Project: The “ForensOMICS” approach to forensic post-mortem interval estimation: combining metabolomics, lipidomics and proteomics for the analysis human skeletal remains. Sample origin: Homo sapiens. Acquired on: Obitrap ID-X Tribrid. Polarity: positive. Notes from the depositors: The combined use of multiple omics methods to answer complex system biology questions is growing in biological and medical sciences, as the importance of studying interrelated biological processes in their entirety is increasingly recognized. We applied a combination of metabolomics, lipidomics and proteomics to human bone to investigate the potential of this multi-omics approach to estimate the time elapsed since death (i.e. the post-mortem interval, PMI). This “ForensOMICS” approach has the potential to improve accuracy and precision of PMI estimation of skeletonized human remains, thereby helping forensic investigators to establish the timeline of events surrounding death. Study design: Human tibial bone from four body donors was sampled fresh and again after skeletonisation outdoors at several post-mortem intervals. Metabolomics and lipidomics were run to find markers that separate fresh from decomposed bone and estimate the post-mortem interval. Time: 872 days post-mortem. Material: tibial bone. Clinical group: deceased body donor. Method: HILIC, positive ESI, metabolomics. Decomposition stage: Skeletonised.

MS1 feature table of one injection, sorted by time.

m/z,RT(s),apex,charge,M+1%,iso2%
130.159,731,2.7e5,-,-,-
306.892,731,4.2e4,-,-,-
143.996,735,1.3e5,-,-,-
282.904,736,4.7e4,-,-,-
164.920,737,7.7e4,-,-,-
184.985,750,1.5e5,-,-,-
303.883,750,8.6e4,-,-,-
139.987,750,8.3e4,-,-,-
186.980,750,6.1e4,-,-,-
161.969,750,6.0e4,-,-,-
140.995,750,5.9e4,-,-,-
143.959,750,5.2e4,-,-,-
471.795,750,4.7e4,-,-,-
287.860,753,5.4e4,-,-,-
142.938,754,1.3e5,-,-,-
371.865,755,7.2e4,-,-,-
403.855,755,4.5e4,-,-,-
381.874,756,1.7e5,-,-,-
496.867,756,4.7e4,-,-,-
252.976,757,6.2e4,-,-,-
248.021,757,5.2e4,-,-,-
367.971,757,4.4e4,-,-,-
366.909,757,1.1e5,-,-,-
481.902,757,5.8e4,-,-,-
501.822,757,5.6e4,-,-,-
482.964,757,4.5e4,-,-,-
269.925,758,6.2e4,-,-,-
486.858,758,5.6e4,-,-,-
283.906,758,5.1e4,-,-,-
386.829,759,6.9e4,-,-,-
292.941,759,6.7e4,-,-,-
236.947,759,4.4e4,-,-,-
125.986,763,4.0e5,-,-,-
118.086,763,3.5e5,-,-,-
130.159,763,3.0e5,-,-,-
262.887,763,1.3e5,-,-,-
297.897,763,6.5e4,-,-,-
382.837,763,4.8e4,-,-,-
376.820,763,4.7e4,-,-,-
471.795,766,4.9e4,-,-,-
287.860,766,4.4e4,-,-,-
164.920,769,6.8e4,-,-,-
226.890,769,4.6e4,-,-,-
130.159,771,2.6e5,-,-,-
770.046,771,5.9e4,-,-,-
240.180,771,5.4e4,-,-,-
464.372,771,4.4e4,-,-,-
494.811,777,2.3e5,1,11,-
471.795,777,1.5e5,-,-,-
303.883,777,1.0e5,-,-,-
492.815,777,4.3e4,-,-,-
153.032,778,6.5e4,-,-,-
272.942,778,5.1e4,-,-,-
110.008,778,2.0e5,1,15,16
202.997,778,8.5e4,-,-,-
128.019,779,3.0e5,1,15,17
152.036,779,5.0e4,-,-,-
151.035,780,4.1e5,1,4,-
130.159,780,1.8e5,-,-,-
239.966,780,4.4e4,-,-,-
110.008,785,1.7e5,-,-,-
124.087,785,6.6e4,-,-,-
471.794,790,4.5e4,-,-,-
125.986,794,4.8e5,-,-,-
128.019,795,1.1e5,-,-,-
130.159,810,2.1e5,-,-,-
226.890,810,5.0e4,-,-,-
124.086,812,1.1e5,-,-,-
294.878,814,4.6e4,-,-,-
288.921,814,7.4e4,-,-,-
548.776,822,4.3e4,-,-,-
141.958,822,1.5e5,-,-,-
168.016,822,5.4e4,-,-,-
239.966,822,4.5e4,-,-,-
124.087,823,6.7e4,-,-,-
318.875,823,4.4e4,-,-,-
412.862,824,2.0e5,-,-,-
604.789,824,1.2e5,1,15,-
542.819,824,1.1e5,-,-,-
129.979,824,9.4e4,-,-,-
162.007,824,8.5e4,-,-,-
144.992,824,7.5e4,1,16,-
448.833,824,7.2e4,-,-,-
112.978,824,6.9e4,-,-,-
461.802,824,6.9e4,-,-,-
672.777,824,5.4e4,-,-,-
325.916,824,5.1e4,-,-,-
391.858,824,5.0e4,-,-,-
185.023,824,4.9e4,-,-,-
529.789,824,4.7e4,-,-,-
282.904,824,3.9e5,-,-,-
474.832,824,3.4e5,1,10,-
344.875,824,3.1e5,1,5,-
362.885,824,2.6e5,1,5,-
385.902,824,1.3e5,-,-,-
273.954,824,1.0e5,-,-,-
480.849,824,9.3e4,-,-,-
307.905,824,7.4e4,-,-,-
516.820,824,6.5e4,-,-,-
300.915,824,5.9e4,-,-,-
386.863,824,5.8e4,-,-,-
492.843,824,5.2e4,-,-,-
380.896,824,4.8e4,-,-,-
102.970,826,1.2e5,-,-,-
250.938,827,8.9e4,-,-,-
124.087,827,9.0e4,-,-,-
275.887,827,6.0e4,-,-,-
129.981,827,5.9e4,-,-,-
182.985,829,1.1e5,-,-,-
601.437,832,6.0e4,1,25,-
689.991,832,5.7e4,-,-,-
638.469,832,4.3e4,-,-,-
124.087,833,7.4e4,-,-,-
769.544,839,5.3e4,1,33,-
130.159,846,1.9e5,-,-,-
141.958,848,2.9e5,1,4,-
182.985,848,1.2e5,-,-,-
113.963,848,6.5e4,-,-,-
159.969,849,7.4e4,-,-,-
124.087,851,2.5e5,-,-,-
769.544,854,5.4e4,-,-,-
579.424,854,4.9e4,-,-,-
284.206,854,4.3e4,-,-,-
124.087,859,1.5e5,-,-,-
141.958,863,3.3e5,-,-,-
182.985,863,1.5e5,-,-,-
159.969,863,1.1e5,-,-,-
113.963,863,8.2e4,-,-,-
130.159,868,1.9e5,-,-,-
328.232,868,5.5e4,-,-,-
118.086,873,2.0e5,-,-,-
471.795,873,4.9e4,-,-,-
124.087,875,1.3e5,-,-,-
703.505,876,7.6e4,-,-,-
173.461,876,4.5e4,-,-,-
681.994,878,8.1e4,-,-,-
652.409,878,5.9e4,-,-,-
660.483,878,4.4e4,-,-,-
133.085,881,4.9e4,-,-,-
770.046,883,4.4e4,-,-,-
124.087,884,3.6e5,1,7,-
240.180,893,4.7e4,-,-,-
130.159,894,2.1e5,-,-,-
416.285,896,4.2e4,-,-,-
